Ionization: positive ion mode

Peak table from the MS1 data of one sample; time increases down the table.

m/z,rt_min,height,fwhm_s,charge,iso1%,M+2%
581.572,17.34,7.0e1,4,-,-,-
614.556,17.34,5.7e1,7,-,-,-
613.534,17.34,3.5e1,4,-,-,-
717.698,17.34,3.4e1,5,-,-,-
974.803,17.34,2.5e1,11,-,-,-
414.266,17.34,1.4e1,6,-,-,-
136.018,17.34,1.4e1,9,-,-,-
619.582,17.34,6.9e1,5,-,-,-
510.494,17.34,6.5e1,7,-,-,-
512.514,17.34,5.8e1,8,-,-,-
496.483,17.34,5.2e1,7,-,-,-
657.594,17.34,4.5e1,14,-,-,-
740.685,17.34,2.6e1,5,-,-,-
785.726,17.34,1.7e1,4,-,-,-
566.885,17.35,6.6e1,4,-,-,-
631.577,17.35,6.2e1,6,-,-,-
686.650,17.35,6.0e1,5,1,68,-
684.620,17.35,5.2e1,3,-,-,-
770.847,17.35,4.4e1,4,-,-,-
716.698,17.35,4.4e1,3,-,-,-
750.739,17.35,2.5e1,4,-,-,-
624.511,17.35,2.5e1,3,-,-,-
566.876,17.36,7.0e1,7,-,-,-
659.618,17.36,5.1e1,5,-,-,-
556.562,17.36,4.5e1,4,-,-,-
518.462,17.36,3.5e1,13,-,-,-
129.984,17.36,2.9e1,7,-,-,-
483.463,17.36,1.5e1,8,-,-,-
611.608,17.37,5.3e1,5,-,-,-
694.707,17.37,4.5e1,7,-,-,-
599.528,17.37,4.1e1,4,-,-,-
721.585,17.37,3.9e1,5,-,-,-
673.879,17.37,2.7e1,5,-,-,-
767.727,17.37,2.1e1,6,-,-,-
692.668,17.38,7.0e1,4,-,-,-
637.621,17.38,5.9e1,4,-,-,-
663.640,17.38,5.2e1,7,-,-,-
539.525,17.38,4.8e1,22,-,-,-
777.531,17.38,4.8e1,13,-,-,-
558.490,17.38,4.5e1,9,-,-,-
561.510,17.38,4.1e1,2,-,-,-
492.444,17.38,2.7e1,9,-,-,-
509.467,17.38,2.5e1,6,-,-,-
647.616,17.39,6.7e1,25,-,-,-
614.547,17.39,6.3e1,5,-,-,-
702.837,17.39,5.3e1,4,-,-,-
494.460,17.39,4.5e1,9,-,-,-
668.594,17.39,3.6e1,6,-,-,-
684.187,17.39,3.3e1,5,-,-,-
938.745,17.39,2.8e1,5,-,-,-
708.718,17.39,2.6e1,4,-,-,-
685.189,17.39,2.5e1,6,1,57,-
702.672,17.39,6.0e1,18,-,-,-
506.469,17.39,4.5e1,4,-,-,-
667.673,17.39,3.9e1,4,-,-,-
612.639,17.39,3.8e1,4,-,-,-
612.538,17.39,3.4e1,4,-,-,-
490.432,17.39,2.3e1,3,-,-,-
656.601,17.40,6.3e1,4,-,-,-
718.697,17.40,5.0e1,7,-,-,-
584.598,17.40,4.2e1,3,-,-,-
730.691,17.40,4.0e1,6,-,-,-
469.918,17.40,3.9e1,10,-,-,-
531.370,17.40,3.3e1,4,-,-,-
544.477,17.40,3.0e1,12,-,-,-
689.137,17.40,1.8e1,4,-,-,-
502.412,17.40,1.7e1,4,-,-,-
651.640,17.41,6.4e1,6,-,-,-
702.858,17.41,5.5e1,11,-,-,-
680.680,17.41,5.3e1,7,-,-,-
549.504,17.41,5.2e1,15,-,-,-
671.607,17.41,4.6e1,8,-,-,-
669.595,17.41,3.6e1,6,-,-,-
724.673,17.41,3.2e1,5,-,-,-
870.773,17.41,2.9e1,9,-,-,-
103.955,17.41,2.6e1,3,-,-,-
441.301,17.41,2.0e1,3,-,-,-
495.466,17.41,1.9e1,2,-,-,-
450.390,17.41,1.8e1,6,-,-,-
586.523,17.42,5.2e1,4,-,-,-
698.647,17.42,4.7e1,7,-,-,-
673.620,17.42,4.3e1,11,-,-,-
728.685,17.42,4.1e1,4,-,-,-
598.525,17.42,3.8e1,4,-,-,-
802.764,17.42,3.5e1,7,-,-,-
703.674,17.42,3.5e1,5,-,-,-
698.212,17.42,3.2e1,3,-,-,-
341.268,17.42,1.7e1,5,-,-,-
603.549,17.43,5.9e1,8,-,-,-
507.458,17.43,2.9e1,8,-,-,-
355.277,17.43,2.5e1,3,-,-,-
438.388,17.43,1.9e1,4,-,-,-
727.668,17.43,1.8e1,4,-,-,-
186.147,17.43,1.6e1,6,-,-,-
645.596,17.44,5.9e1,11,-,-,-
589.535,17.44,5.6e1,5,-,-,-
601.524,17.44,4.9e1,5,-,-,-
498.500,17.44,4.7e1,10,-,-,-
157.083,17.44,4.6e1,15,-,-,-
663.655,17.44,4.6e1,5,-,-,-
547.483,17.44,4.2e1,11,-,-,-
565.545,17.45,5.7e1,5,-,-,-
716.696,17.45,4.6e1,7,-,-,-
714.662,17.45,4.1e1,5,-,-,-
146.976,17.45,3.8e1,6,-,-,-
514.527,17.45,2.7e1,3,-,-,-
482.469,17.45,2.7e1,3,-,-,-
756.714,17.45,2.1e1,2,-,-,-
704.691,17.45,6.4e1,4,-,-,-
659.609,17.45,5.0e1,7,-,-,-
561.499,17.45,5.0e1,5,-,-,-
639.638,17.45,4.6e1,12,-,-,-
569.579,17.45,3.7e1,7,-,-,-
628.562,17.46,6.6e1,13,-,-,-
670.611,17.46,5.2e1,3,-,-,-
338.341,17.46,3.6e1,7,-,-,-
1040.477,17.46,3.4e1,3,-,-,-
617.570,17.47,5.9e1,11,-,-,-
882.478,17.47,5.5e1,3,-,-,-
706.705,17.47,5.3e1,2,-,-,-
748.425,17.47,4.5e1,3,-,-,-
750.512,17.47,4.0e1,5,-,-,-
406.326,17.47,3.7e1,5,-,-,-
663.449,17.47,3.5e1,4,-,-,-
525.504,17.47,3.3e1,9,-,-,-
487.356,17.47,3.2e1,4,-,-,-
768.732,17.47,1.8e1,4,-,-,-
678.678,17.48,6.4e1,8,-,-,-
694.482,17.48,6.3e1,6,-,-,-
496.476,17.48,4.8e1,9,-,-,-
934.488,17.48,4.8e1,6,-,-,-
584.589,17.48,4.7e1,6,-,-,-
541.547,17.48,3.5e1,2,-,-,-
625.314,17.48,3.4e1,4,-,-,-
726.664,17.48,3.1e1,6,-,-,-
575.391,17.48,2.0e1,4,-,-,-
692.685,17.49,6.9e1,6,-,-,-
787.428,17.49,6.6e1,5,-,-,-
663.637,17.49,6.0e1,5,-,-,-
1137.443,17.49,4.5e1,3,-,-,-
764.515,17.49,4.1e1,4,-,-,-
542.557,17.49,3.6e1,11,-,-,-
528.548,17.49,3.1e1,9,-,-,-
1101.397,17.49,2.7e1,3,-,-,-
103.955,17.49,2.2e1,5,-,-,-
496.485,17.50,4.5e1,4,-,-,-
637.639,17.50,5.6e1,3,-,-,-
783.729,17.50,1.4e1,4,-,-,-
643.585,17.51,4.5e1,9,-,-,-
698.646,17.51,4.4e1,12,-,-,-
502.426,17.51,1.6e1,6,-,-,-
623.616,17.52,7.0e1,4,-,-,-
534.494,17.52,6.6e1,18,-,-,-
702.666,17.52,5.2e1,4,-,-,-
961.574,17.52,4.7e1,6,-,-,-
625.648,17.52,3.7e1,6,-,-,-
726.677,17.52,3.0e1,4,-,-,-
129.987,17.52,2.7e1,19,-,-,-
443.331,17.52,2.2e1,3,-,-,-
633.600,17.53,6.9e1,14,-,-,-
265.962,17.53,6.7e1,5,-,-,-
629.559,17.53,6.0e1,7,-,-,-
649.634,17.53,6.0e1,7,-,-,-
721.566,17.53,4.3e1,4,-,-,-
732.704,17.53,4.2e1,4,-,-,-
523.483,17.53,3.8e1,3,-,-,-
484.480,17.53,3.3e1,6,-,-,-
456.439,17.53,1.2e1,5,-,-,-
617.560,17.54,6.3e1,7,-,-,-
631.586,17.54,5.7e1,7,-,-,-
551.527,17.54,5.1e1,7,-,-,-
700.657,17.54,4.9e1,13,-,-,-
535.495,17.54,4.1e1,8,-,-,-
687.650,17.54,3.7e1,6,-,-,-
655.574,17.54,3.2e1,3,-,-,-
742.709,17.54,2.3e1,5,-,-,-
479.421,17.54,1.3e1,5,-,-,-
589.539,17.55,6.5e1,7,-,-,-
522.485,17.55,5.7e1,6,-,-,-
716.682,17.55,4.7e1,6,-,-,-
714.675,17.55,3.9e1,5,1,70,-
612.533,17.55,3.7e1,3,-,-,-
838.808,17.55,3.5e1,6,-,-,-
559.488,17.55,3.4e1,3,-,-,-
541.533,17.55,3.4e1,4,-,-,-
521.481,17.55,3.3e1,7,-,-,-
597.615,17.55,3.2e1,3,-,-,-
102.086,17.55,1.7e1,5,-,-,-
614.562,17.55,6.4e1,4,-,-,-
670.610,17.55,5.8e1,4,-,-,-
510.489,17.55,5.0e1,11,-,-,-
710.646,17.55,3.9e1,7,-,-,-
671.596,17.55,3.6e1,5,-,-,-
480.457,17.55,2.8e1,6,-,-,-
492.451,17.55,2.8e1,5,-,-,-
143.067,17.55,2.1e1,11,-,-,-
575.512,17.56,6.2e1,5,-,-,-
696.639,17.56,4.8e1,4,-,-,-
668.596,17.56,4.0e1,4,-,-,-
533.474,17.56,3.3e1,14,-,-,-
682.599,17.56,3.0e1,5,-,-,-
357.255,17.56,1.7e1,5,-,-,-
686.435,17.57,4.4e1,12,-,-,-
587.519,17.57,4.3e1,4,-,-,-
555.554,17.57,4.2e1,6,-,-,-
730.693,17.57,4.1e1,10,-,-,-
627.548,17.57,3.9e1,7,-,-,-
613.541,17.57,3.8e1,4,-,-,-
691.672,17.57,3.6e1,5,-,-,-
962.561,17.57,3.6e1,6,-,-,-
581.566,17.58,6.2e1,12,-,-,-
401.935,17.58,3.4e1,8,-,-,-
528.536,17.58,3.2e1,4,-,-,-
726.688,17.58,2.8e1,4,-,-,-
454.427,17.58,1.5e1,5,-,-,-
666.660,17.59,5.7e1,3,-,-,-
599.518,17.59,2.9e1,4,-,-,-
464.416,17.59,1.7e1,5,-,-,-
100.109,17.60,5.5e1,4,-,-,-
665.672,17.60,3.4e1,3,-,-,-
484.480,17.60,2.5e1,7,-,-,-
313.228,17.60,2.0e1,7,-,-,-
1074.720,17.60,2.0e1,4,-,-,-
157.080,17.61,4.3e1,4,-,-,-
102.125,17.61,4.0e1,3,-,-,-
694.716,17.61,3.7e1,3,-,-,-
547.494,17.61,3.7e1,4,-,-,-
938.765,17.61,3.4e1,3,-,-,-
399.297,17.61,2.9e1,2,-,-,-
961.560,17.61,2.9e1,4,-,-,-
105.950,17.61,2.8e1,5,-,-,-
663.442,17.61,2.8e1,5,-,-,-
651.850,17.61,2.3e1,3,-,-,-
756.735,17.61,1.8e1,2,-,-,-
904.730,17.61,1.4e1,4,-,-,-
546.486,17.61,4.7e1,13,-,-,-
413.267,17.61,4.6e1,9,-,-,-
605.896,17.61,4.2e1,15,-,-,-
673.874,17.61,3.5e1,10,-,-,-
702.666,17.62,4.7e1,3,-,-,-
469.921,17.62,4.5e1,5,-,-,-
537.911,17.62,3.7e1,11,-,-,-
1074.736,17.62,3.0e1,6,-,-,-
1278.680,17.62,2.9e1,6,-,-,-
326.872,17.62,2.2e1,5,-,-,-
734.755,17.63,6.3e1,3,-,-,-
623.614,17.63,6.2e1,5,-,-,-
157.084,17.63,5.1e1,6,-,-,-
802.791,17.63,4.9e1,9,-,-,-
520.472,17.63,4.8e1,7,-,-,-
959.556,17.63,3.3e1,8,-,-,-
951.427,17.63,3.0e1,5,-,-,-
1414.642,17.63,2.5e1,5,-,-,-
684.635,17.64,4.5e1,5,-,-,-
721.571,17.64,4.5e1,5,-,-,-
1178.754,17.64,4.1e1,6,-,-,-
693.669,17.64,4.0e1,5,-,-,-
512.506,17.64,3.9e1,5,-,-,-
639.659,17.64,3.8e1,5,-,-,-
1314.742,17.64,3.0e1,4,-,-,-
679.687,17.64,2.9e1,3,-,-,-
557.465,17.64,2.7e1,5,-,-,-
545.480,17.64,2.4e1,9,-,-,-
1142.722,17.64,2.2e1,6,-,-,-
1450.695,17.64,2.2e1,8,-,-,-
656.599,17.65,5.6e1,5,-,-,-
642.582,17.65,5.4e1,7,-,-,-
637.625,17.65,5.3e1,4,-,-,-
802.778,17.65,4.7e1,5,-,-,-
649.648,17.65,4.3e1,4,-,-,-
839.820,17.65,3.2e1,4,-,-,-
1013.808,17.65,3.0e1,9,-,-,-
265.957,17.66,6.8e1,3,-,-,-
1042.794,17.66,6.7e1,9,-,-,-
675.646,17.66,4.1e1,4,-,-,-
1382.730,17.66,2.4e1,3,-,-,-
666.816,17.66,2.4e1,9,-,-,-
635.880,17.66,2.0e1,4,-,-,-
652.641,17.66,6.9e1,6,-,-,-
1110.769,17.66,5.7e1,7,-,-,-
572.508,17.66,4.8e1,4,-,-,-
938.752,17.66,4.7e1,6,-,-,-
809.861,17.66,4.3e1,4,-,-,-
1246.747,17.66,3.7e1,5,-,-,-
518.459,17.66,3.4e1,13,-,-,-
1006.742,17.66,3.1e1,5,-,-,-
742.698,17.66,3.0e1,5,-,-,-
1149.734,17.66,2.7e1,4,-,-,-
393.286,17.66,2.1e1,4,-,-,-
588.529,17.67,6.8e1,5,-,-,-
631.589,17.67,6.7e1,6,-,-,-
647.618,17.67,5.6e1,6,-,-,-
1149.782,17.67,2.9e1,6,-,-,-
764.511,17.67,1.7e1,3,-,-,-
877.823,17.68,4.4e1,7,-,-,-
700.653,17.68,4.3e1,4,-,-,-
641.569,17.68,4.0e1,4,-,-,-
701.658,17.68,3.5e1,4,-,-,-
1006.759,17.68,3.3e1,4,-,-,-
561.516,17.68,3.2e1,4,-,-,-
686.648,17.69,6.2e1,9,-,-,-
704.684,17.69,5.7e1,11,-,-,-
959.573,17.69,3.4e1,4,-,-,-
495.463,17.69,2.0e1,5,-,-,-
143.067,17.69,1.9e1,8,-,-,-
515.878,17.69,1.5e1,4,-,-,-
663.643,17.70,6.0e1,11,-,-,-
626.631,17.70,4.8e1,5,-,-,-
728.699,17.70,3.8e1,3,-,-,-
721.556,17.70,3.5e1,5,-,-,-
506.466,17.70,3.2e1,5,-,-,-
741.875,17.70,2.9e1,4,-,-,-
530.831,17.70,2.0e1,7,-,-,-
747.742,17.70,1.8e1,4,-,-,-
960.562,17.70,1.7e1,4,-,-,-
567.554,17.71,7.1e1,19,-,-,-
730.702,17.71,4.7e1,2,-,-,-
587.514,17.71,4.1e1,6,-,-,-
528.543,17.71,3.4e1,5,-,-,-
492.444,17.71,3.2e1,3,-,-,-
597.494,17.71,2.2e1,4,-,-,-
265.961,17.72,6.9e1,3,-,-,-
692.693,17.72,6.5e1,4,-,-,-
565.538,17.72,6.5e1,8,-,-,-
688.651,17.72,6.5e1,5,-,-,-
534.489,17.72,5.7e1,7,-,-,-
615.541,17.72,5.1e1,9,-,-,-
569.571,17.72,4.8e1,6,-,-,-
406.330,17.72,3.4e1,5,-,-,-
861.455,17.72,2.4e1,5,-,-,-
623.622,17.72,6.3e1,6,-,-,-
659.609,17.72,5.5e1,13,-,-,-
601.525,17.72,5.2e1,10,-,-,-
599.523,17.72,4.2e1,3,-,-,-
870.763,17.72,4.2e1,3,-,-,-
447.902,17.72,2.9e1,6,-,-,-
571.594,17.72,1.8e1,6,-,-,-
684.621,17.73,5.3e1,4,-,-,-
714.677,17.73,3.9e1,5,-,-,-
496.481,17.73,3.4e1,6,-,-,-
876.799,17.73,1.8e1,4,-,-,-
704.691,17.74,6.7e1,5,-,-,-
670.614,17.74,6.3e1,6,-,-,-
577.528,17.74,5.8e1,3,-,-,-
469.916,17.74,4.9e1,16,-,-,-
523.499,17.74,3.9e1,4,-,-,-
525.502,17.74,3.5e1,12,-,-,-
741.865,17.74,3.0e1,4,-,-,-
1042.774,17.74,2.5e1,4,-,-,-
508.482,17.75,5.3e1,8,-,-,-
659.619,17.75,5.2e1,9,-,-,-
561.507,17.75,4.8e1,5,-,-,-
535.488,17.75,4.5e1,5,-,-,-
744.707,17.75,3.3e1,4,-,-,-
519.452,17.75,3.2e1,4,-,-,-
484.469,17.75,2.9e1,7,-,-,-
959.553,17.75,2.7e1,5,-,-,-
533.487,17.75,2.7e1,4,-,-,-
938.739,17.75,2.2e1,3,-,-,-
680.669,17.76,6.7e1,3,-,-,-
629.565,17.76,5.8e1,4,-,-,-
551.518,17.76,5.8e1,26,-,-,-
520.477,17.76,4.9e1,5,-,-,-
558.499,17.76,4.8e1,4,-,-,-
421.330,17.76,3.1e1,6,-,-,-
717.670,17.76,3.0e1,5,-,-,-
540.543,17.77,7.0e1,8,1,51,-
534.497,17.77,5.9e1,4,-,-,-
570.582,17.77,4.7e1,3,-,-,-
689.659,17.77,4.3e1,7,-,-,-
583.594,17.77,4.1e1,6,-,-,-
560.506,17.77,6.6e1,4,-,-,-
617.562,17.77,6.3e1,3,-,-,-
589.532,17.77,6.2e1,9,-,-,-
688.666,17.77,6.1e1,5,-,-,-
563.523,17.77,5.8e1,5,-,-,-
575.520,17.77,5.5e1,6,-,-,-
544.472,17.77,3.4e1,10,-,-,-
571.483,17.77,2.8e1,6,-,-,-
502.441,17.77,2.3e1,5,-,-,-
645.601,17.78,6.2e1,5,-,-,-
549.503,17.78,4.8e1,9,-,-,-
521.478,17.78,3.9e1,6,-,-,-
470.464,17.78,2.0e1,3,-,-,-
468.456,17.78,1.7e1,7,-,-,-
508.474,17.79,4.5e1,3,-,-,-
712.665,17.79,4.2e1,4,-,-,-
516.448,17.79,2.7e1,8,-,-,-
883.451,17.80,4.5e1,5,-,-,-
625.639,17.81,3.3e1,4,-,-,-
109.965,17.82,5.4e1,2,-,-,-
117.959,17.82,5.2e1,2,-,-,-
103.504,17.82,5.1e1,2,-,-,-
138.970,17.83,6.6e1,5,-,-,-
422.786,17.83,5.2e1,3,-,-,-
246.864,17.83,4.8e1,3,-,-,-
420.782,17.83,5.4e1,3,-,-,-
139.923,17.83,3.7e1,5,-,-,-
165.982,17.84,6.4e1,4,-,-,-
169.974,17.85,6.4e1,7,-,-,-
